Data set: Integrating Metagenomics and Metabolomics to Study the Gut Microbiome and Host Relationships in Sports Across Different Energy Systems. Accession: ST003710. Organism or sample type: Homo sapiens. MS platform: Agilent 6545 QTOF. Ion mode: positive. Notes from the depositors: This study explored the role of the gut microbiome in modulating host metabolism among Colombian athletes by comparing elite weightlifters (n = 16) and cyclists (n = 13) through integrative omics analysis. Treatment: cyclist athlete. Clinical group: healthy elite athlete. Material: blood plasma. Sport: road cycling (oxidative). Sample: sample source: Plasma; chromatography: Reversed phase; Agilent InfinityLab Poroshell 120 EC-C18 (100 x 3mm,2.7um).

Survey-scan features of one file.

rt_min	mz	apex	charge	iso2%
14.06	81.070	4.9e3	-	-
14.06	99.081	4.9e3	-	-
14.06	87.081	4.9e3	-	-
14.06	69.070	4.8e3	-	-
14.06	123.081	4.7e3	-	-
14.06	69.034	4.7e3	-	-
14.06	247.133	4.4e3	-	-
14.06	57.034	4.4e3	-	-
14.06	57.070	4.2e3	-	-
14.06	117.055	3.8e3	-	-
14.06	187.097	3.7e3	-	-
14.06	544.363	3.5e3	-	-
14.06	103.039	3.3e3	-	-
14.06	97.065	3.2e3	-	-
14.06	117.070	3.2e3	-	-
14.06	625.398	2.9e3	-	-
14.06	103.075	2.8e3	-	-
14.06	60.045	2.7e3	-	-
14.06	55.055	2.6e3	-	-
14.06	71.050	2.5e3	-	-
14.06	150.113	2.5e3	-	-
14.06	120.057	2.4e3	-	-
14.06	543.344	2.3e3	-	-
14.06	662.449	2.0e3	-	-
14.06	605.334	1.9e3	-	-
14.06	159.117	1.7e3	-	-
14.06	101.060	1.4e3	-	-
14.06	87.044	1.3e3	-	-
14.08	194.118	4.1e3	-	-
14.08	134.127	2.9e3	-	-
14.08	115.076	2.0e3	-	-
14.10	297.083	7.2e3	-	-
14.10	163.075	1.5e3	-	-
14.10	715.575	1.3e3	-	-
14.11	281.051	7.2e3	-	-
14.11	371.101	5.3e3	-	-
14.11	207.032	2.5e3	-	-
14.11	618.422	2.4e3	-	-
14.13	702.538	3.6e3	1	-
14.13	449.363	3.0e3	-	-
14.13	717.556	2.3e3	-	-
14.15	281.248	7.6e3	-	-
14.15	718.571	2.3e3	-	-
14.15	702.562	1.8e3	-	-
14.15	905.523	1.6e3	-	-
14.16	344.262	7.0e3	1	-
14.16	864.509	1.4e3	-	-
14.16	592.470	1.3e3	-	-
14.18	121.065	6.7e3	-	-
14.18	658.511	4.4e3	1	-
14.18	251.047	4.0e3	-	-
14.18	336.297	2.0e3	-	-
14.18	283.264	1.7e3	-	-
14.18	102.955	1.6e3	-	-
14.18	575.467	1.3e3	-	-
14.18	823.637	1.3e3	-	-
14.18	448.349	1.2e3	-	-
14.20	281.051	7.9e3	-	-
14.20	374.304	6.8e3	-	-
14.20	225.042	4.7e3	-	-
14.20	465.358	3.7e3	-	-
14.20	352.340	3.6e3	1	-
14.20	575.395	2.9e3	-	-
14.20	407.353	2.8e3	-	-
14.20	355.071	2.6e3	-	-
14.20	574.396	2.3e3	-	-
14.20	716.563	1.2e3	-	-
14.21	445.121	4.7e3	-	-
14.21	541.388	4.4e3	-	-
14.21	812.732	1.6e3	-	-
14.21	372.103	1.5e3	-	-
14.21	509.281	1.5e3	-	-
14.21	133.113	1.4e3	-	-
14.21	726.544	1.4e3	-	-
14.21	425.365	1.3e3	-	-
14.23	614.484	6.7e3	1	-
14.23	501.395	6.4e3	-	-
14.23	279.233	5.6e3	1	-
14.23	732.605	3.8e3	-	-
14.23	883.497	2.5e3	-	-
14.23	84.946	2.0e3	-	-
14.23	835.663	1.7e3	-	-
14.23	800.670	1.6e3	-	-
14.23	627.536	1.4e3	-	-
14.23	390.277	1.2e3	-	-
14.25	904.479	7.2e3	-	-
14.25	400.249	4.6e3	-	-
14.25	57.935	4.3e3	-	-
14.25	530.368	1.9e3	-	-
14.25	865.489	1.5e3	-	-
14.25	850.559	1.5e3	-	-
14.25	703.620	1.5e3	-	-
14.25	433.368	1.4e3	-	-
14.25	524.395	1.2e3	-	-
14.26	781.589	3.1e3	-	-
14.26	205.123	2.2e3	-	-
14.26	706.591	1.4e3	-	-
14.26	855.579	1.3e3	-	-
14.26	902.484	1.3e3	-	-
14.26	944.471	1.3e3	-	-
14.28	570.459	5.4e3	1	-
14.28	314.271	3.5e3	-	-
14.28	263.237	2.9e3	-	-
14.29	387.312	6.6e3	-	-
14.29	509.381	5.9e3	-	-
14.29	281.248	4.4e3	-	-
14.29	848.593	3.2e3	-	-
14.29	132.102	2.6e3	-	-
14.29	797.590	2.5e3	-	-
14.29	74.938	1.8e3	-	-
14.29	299.259	1.6e3	-	-
14.29	235.206	1.5e3	-	-
14.29	177.128	1.5e3	-	-
14.29	523.339	1.3e3	-	-
14.29	952.482	1.3e3	-	-
14.29	949.479	1.2e3	-	-
14.31	489.356	6.8e3	1	-
14.31	403.358	6.1e3	1	-
14.31	475.378	2.8e3	-	-
14.31	326.306	2.7e3	-	-
14.31	313.274	2.4e3	-	-
14.31	886.522	1.9e3	-	-
14.33	526.432	4.9e3	1	-
14.33	515.372	2.8e3	-	-
14.33	798.601	2.6e3	-	-
14.33	431.353	2.3e3	-	-
14.33	441.297	1.5e3	-	-
14.33	923.491	1.5e3	-	-
14.34	463.340	1.8e3	-	-
14.34	733.610	1.8e3	-	-
14.34	946.468	1.6e3	-	-
14.34	890.501	1.6e3	-	-
14.34	767.623	1.3e3	-	-
14.36	482.405	4.4e3	-	-
14.36	884.498	3.4e3	-	-
14.36	450.320	3.4e3	-	-
14.36	562.423	2.3e3	-	-
14.36	524.453	1.6e3	-	-
14.36	802.542	1.4e3	-	-
14.36	751.548	1.3e3	-	-
14.38	617.475	1.7e3	-	-
14.38	579.498	1.5e3	-	-
14.38	791.621	1.4e3	-	-
14.38	475.340	1.4e3	-	-
14.39	729.591	2.4e3	-	-
14.39	728.588	2.2e3	-	-
14.39	147.081	2.1e3	-	-
14.39	569.432	2.1e3	-	-
14.39	461.325	1.8e3	-	-
14.39	726.561	1.7e3	-	-
14.39	105.033	1.6e3	-	-
14.39	101.060	1.5e3	-	-
14.39	121.072	1.5e3	-	-
14.39	716.572	1.3e3	-	-
14.39	277.217	1.2e3	-	-
14.41	337.202	4.4e3	-	-
14.41	438.380	3.2e3	-	-
14.41	820.584	3.2e3	1	-
14.41	807.631	2.2e3	-	-
14.41	118.967	2.1e3	-	-
14.41	922.466	1.9e3	-	-
14.41	946.476	1.5e3	-	-
14.41	594.485	1.5e3	-	-
14.41	774.536	1.4e3	-	-
14.41	609.439	1.4e3	-	-
14.41	522.359	1.3e3	-	-
14.41	520.437	1.3e3	-	-
14.43	905.482	5.1e3	-	-
14.43	619.490	4.6e3	-	-
14.43	467.373	4.4e3	-	-
14.43	798.629	2.6e3	-	-
14.43	920.454	2.5e3	-	-
14.43	788.556	2.5e3	1	-
14.43	195.122	2.3e3	-	-
14.43	678.507	2.0e3	-	-
14.43	896.453	1.8e3	-	-
14.44	547.520	4.9e3	1	-
14.44	568.428	3.3e3	-	-
14.44	587.512	2.3e3	1	-
14.44	296.129	2.3e3	-	-
14.44	885.501	2.3e3	-	-
14.44	513.355	2.0e3	-	-
14.44	121.039	1.9e3	-	-
14.44	778.571	1.5e3	-	-
14.44	887.508	1.3e3	-	-
14.44	928.495	1.3e3	-	-
14.44	403.360	1.3e3	-	-
14.44	878.470	1.2e3	-	-
14.44	865.490	1.2e3	-	-
14.46	420.215	6.6e3	-	-
14.46	121.028	3.9e3	-	-
14.46	587.427	1.6e3	2	-
14.46	410.348	1.3e3	-	-
14.46	597.509	1.3e3	-	-
14.48	531.368	2.3e3	-	-
14.48	889.528	2.2e3	-	-
14.48	400.417	1.7e3	-	-
14.48	504.348	1.5e3	-	-
14.49	716.518	5.5e3	1	-
14.49	931.498	2.7e3	-	-
14.49	536.166	1.9e3	-	-
14.49	69.070	1.7e3	-	-
14.49	298.366	1.6e3	-	-
14.49	779.602	1.4e3	-	-
14.49	916.515	1.4e3	-	-
14.49	587.457	1.4e3	-	-
14.49	797.555	1.3e3	-	-
14.51	281.248	6.4e3	-	-
14.51	135.117	2.4e3	-	-
14.51	890.527	2.1e3	-	-
14.51	309.204	1.6e3	-	-
14.51	690.562	1.5e3	-	-
14.51	866.499	1.4e3	-	-
14.53	565.410	3.1e3	2	-
14.53	153.128	2.6e3	-	-
14.53	256.298	1.9e3	-	-
14.54	533.383	3.0e3	-	-
14.54	912.520	1.7e3	-	-
14.56	672.490	7.0e3	1	-
14.56	447.347	3.4e3	1	-
14.56	337.330	2.1e3	-	-
14.56	177.112	2.0e3	-	-
14.56	751.554	1.7e3	-	-
14.56	734.617	1.7e3	-	-
14.56	865.521	1.5e3	-	-
14.56	97.101	1.5e3	-	-
14.56	863.509	1.4e3	-	-
14.56	707.541	1.4e3	-	-
14.56	533.456	1.3e3	-	-
14.56	685.566	1.3e3	-	-
14.58	552.403	5.3e3	1	-
14.58	543.398	3.3e3	2	-
14.58	526.432	1.8e3	-	-
14.58	956.504	1.2e3	-	-
14.59	507.273	4.9e3	-	-
14.59	813.549	1.7e3	-	-
14.59	158.154	1.5e3	-	-
14.59	568.478	1.5e3	-	-
14.59	715.577	1.4e3	-	-
14.59	505.350	1.2e3	-	-
14.61	336.327	5.9e3	-	-
14.61	798.602	3.2e3	-	-
14.61	412.296	2.3e3	-	-
14.61	372.304	1.7e3	-	-
14.62	390.313	2.8e3	-	-
14.62	102.091	2.1e3	-	-
14.62	374.303	1.9e3	-	-
14.62	319.300	1.8e3	-	-
14.62	730.593	1.7e3	-	-
14.62	504.344	1.7e3	-	-
14.62	911.517	1.6e3	-	-
14.62	482.407	1.5e3	-	-
14.62	594.488	1.3e3	-	-
14.62	899.486	1.2e3	-	-
14.64	628.464	6.5e3	1	-
14.64	493.390	3.2e3	-	-
14.64	521.385	3.1e3	-	-
14.64	684.564	2.5e3	-	-
14.64	728.561	1.7e3	-	-
14.64	264.269	1.5e3	-	-
14.64	799.457	1.2e3	-	-
14.66	797.452	4.1e3	-	-
14.66	519.405	3.5e3	-	-
14.66	499.373	3.3e3	-	-
14.66	559.398	3.0e3	-	-
14.66	537.416	2.3e3	-	-
14.66	864.488	1.8e3	-	-
14.66	551.468	1.5e3	-	-
14.66	743.619	1.4e3	-	-
14.66	903.483	1.3e3	-	-
14.67	135.044	6.0e3	-	-
14.67	161.096	5.3e3	-	-
14.67	531.367	2.4e3	-	-
14.67	921.457	1.9e3	-	-
14.67	141.114	1.8e3	-	-
14.67	87.936	1.5e3	-	-
14.67	503.377	1.5e3	-	-
14.67	702.562	1.4e3	-	-
14.67	485.352	1.4e3	-	-
14.67	777.470	1.3e3	-	-
14.69	798.614	3.6e3	-	-
14.69	788.349	1.9e3	-	-
14.69	892.517	1.5e3	-	-
14.69	349.296	1.5e3	-	-
14.69	520.437	1.3e3	-	-
14.69	72.937	1.3e3	-	-
14.71	584.438	7.8e3	1	-
14.71	798.455	2.7e3	-	-
14.71	479.333	2.1e3	-	-
14.71	742.625	1.6e3	-	-
14.71	746.512	1.5e3	-	-
14.71	846.636	1.2e3	-	-
14.72	329.248	6.1e3	-	-
14.72	814.570	2.6e3	-	-
14.72	822.598	2.3e3	-	-
14.72	726.554	2.1e3	-	-
14.72	791.631	1.5e3	-	-
14.72	309.203	1.3e3	-	-
14.74	788.556	4.5e3	-	-
14.74	820.584	3.7e3	-	-
14.74	807.631	3.1e3	-	-
14.74	713.500	2.7e3	1	-
14.74	789.677	1.9e3	-	-
14.74	150.027	1.8e3	-	-
14.74	859.599	1.8e3	-	-
14.74	184.099	1.7e3	-	-
14.74	829.555	1.6e3	-	-
14.74	860.613	1.6e3	-	-
14.74	805.655	1.5e3	-	-
14.76	510.453	3.3e3	-	-
14.76	855.578	1.7e3	-	-
14.76	82.938	1.5e3	-	-
14.76	830.687	1.3e3	-	-
14.76	848.618	1.2e3	-	-
14.77	503.409	2.3e3	-	-
14.77	707.542	1.8e3	-	-
14.77	256.264	1.5e3	-	-
14.77	824.609	1.4e3	-	-
14.77	431.392	1.3e3	-	-
14.77	425.365	1.3e3	-	-
14.79	310.311	8.5e3	-	-
14.79	540.412	8.4e3	-	-
14.79	85.942	4.1e3	-	-
14.79	640.537	3.2e3	1	-
14.79	378.299	2.6e3	-	-
14.79	821.589	2.1e3	-	-
14.79	97.101	1.8e3	-	-
14.79	463.341	1.6e3	-	-
14.79	410.347	1.5e3	-	-
14.79	721.591	1.3e3	-	-
14.81	239.237	5.6e3	-	-
14.81	465.218	4.8e3	-	-
14.81	338.377	2.0e3	-	-
14.81	114.092	1.6e3	-	-
14.82	116.972	3.6e3	-	-
14.82	298.365	2.2e3	-	-
14.82	129.018	1.7e3	-	-
14.84	379.227	6.9e3	-	-
14.84	429.374	4.6e3	-	-
14.84	118.967	1.9e3	-	-
14.84	916.517	1.4e3	-	-
14.86	509.383	5.3e3	-	-
14.86	499.377	3.3e3	-	-
14.86	799.606	2.0e3	-	-
14.86	861.503	2.0e3	-	-
14.86	102.955	1.8e3	-	-
14.86	263.237	1.5e3	-	-
14.86	117.091	1.4e3	-	-
14.86	230.248	1.4e3	-	-
14.86	499.403	1.3e3	-	-
14.86	461.325	1.3e3	-	-
14.87	232.076	3.0e3	-	-
14.87	59.931	2.2e3	-	-
14.87	445.368	2.1e3	-	-
14.87	911.516	1.5e3	-	-
14.87	664.457	1.4e3	-	-
14.89	250.087	6.3e3	-	-
14.89	536.467	5.4e3	-	-
14.89	574.386	4.1e3	1	-
14.89	255.212	3.5e3	-	-
14.89	678.553	3.3e3	-	-
14.89	107.086	3.1e3	-	-
14.89	414.431	3.0e3	-	-
14.89	119.086	2.8e3	-	-
14.89	515.372	2.1e3	-	-
14.89	536.402	1.9e3	-	-
14.89	912.516	1.8e3	-	-
14.89	755.607	1.3e3	-	-
14.91	801.679	1.9e3	-	-
14.91	924.486	1.5e3	-	-
14.91	861.498	1.4e3	-	-
14.91	780.671	1.3e3	-	-
14.92	805.611	3.9e3	-	-
14.92	835.663	3.7e3	-	-
14.92	591.460	1.9e3	-	-
14.92	864.512	1.9e3	-	-
14.92	121.040	1.7e3	-	-
14.92	868.513	1.5e3	-	-
14.92	776.610	1.3e3	-	-
14.94	467.374	4.8e3	-	-
14.94	491.374	3.9e3	-	-
14.94	473.362	2.7e3	-	-
14.94	98.973	1.9e3	-	-
14.94	720.557	1.6e3	-	-
14.94	74.938	1.6e3	-	-
14.95	305.248	7.6e3	-	-
14.95	407.335	2.2e3	-	-
14.95	287.236	1.7e3	-	-
14.95	914.527	1.3e3	-	-
14.97	596.510	3.6e3	-	-
14.97	910.515	2.3e3	-	-
14.97	836.667	2.2e3	-	-
14.97	834.714	1.9e3	-	-
14.97	114.091	1.8e3	-	-
14.97	557.381	1.7e3	-	-
14.97	141.114	1.6e3	-	-
14.97	158.154	1.4e3	-	-
14.99	747.573	2.8e3	-	-
14.99	594.486	1.8e3	-	-
14.99	470.421	1.5e3	-	-
